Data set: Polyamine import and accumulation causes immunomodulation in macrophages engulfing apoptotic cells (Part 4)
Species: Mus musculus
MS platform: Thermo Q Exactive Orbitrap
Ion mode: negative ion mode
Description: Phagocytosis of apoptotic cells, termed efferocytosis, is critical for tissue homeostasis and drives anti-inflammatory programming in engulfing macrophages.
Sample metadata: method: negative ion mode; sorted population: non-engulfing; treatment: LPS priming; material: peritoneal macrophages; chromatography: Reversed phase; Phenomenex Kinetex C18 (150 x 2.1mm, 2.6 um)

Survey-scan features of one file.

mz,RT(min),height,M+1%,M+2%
97.027,3.72,1.4e4,-,-
160.062,3.73,1.1e5,-,-
205.072,3.73,1.0e5,-,-
99.924,3.73,7.4e4,-,-
84.020,3.73,4.9e4,-,-
179.056,3.73,4.6e4,-,-
122.054,3.73,4.4e4,-,-
228.099,3.73,3.9e4,-,-
217.083,3.73,2.6e4,-,-
230.068,3.73,2.3e4,-,-
203.068,3.73,2.0e4,-,-
167.056,3.73,1.6e4,-,-
214.109,3.73,1.5e4,-,-
265.095,3.73,1.3e4,-,-
84.027,3.74,1.8e5,-,-
98.034,3.74,7.8e4,-,-
176.045,3.74,3.8e4,-,-
206.067,3.74,2.7e4,-,-
141.922,3.74,2.5e4,-,-
192.088,3.74,1.3e4,-,-
257.079,3.74,1.2e4,-,-
191.056,3.74,1.2e5,-,-
164.045,3.74,8.4e4,-,-
84.019,3.74,6.4e4,-,-
207.088,3.74,1.9e4,-,-
179.093,3.74,1.4e4,-,-
96.055,3.75,1.2e5,-,-
165.077,3.75,8.6e4,-,-
112.050,3.75,3.7e4,-,-
519.390,3.75,3.6e4,-,-
174.066,3.75,2.7e4,-,-
131.060,3.75,1.8e4,-,-
134.071,3.75,1.6e5,-,-
146.071,3.75,1.4e5,-,-
804.576,3.75,1.3e5,47,-
177.077,3.75,9.4e4,-,-
81.044,3.75,8.5e4,-,-
165.018,3.75,7.8e4,-,-
92.926,3.75,7.2e4,-,-
174.886,3.75,6.9e4,-,-
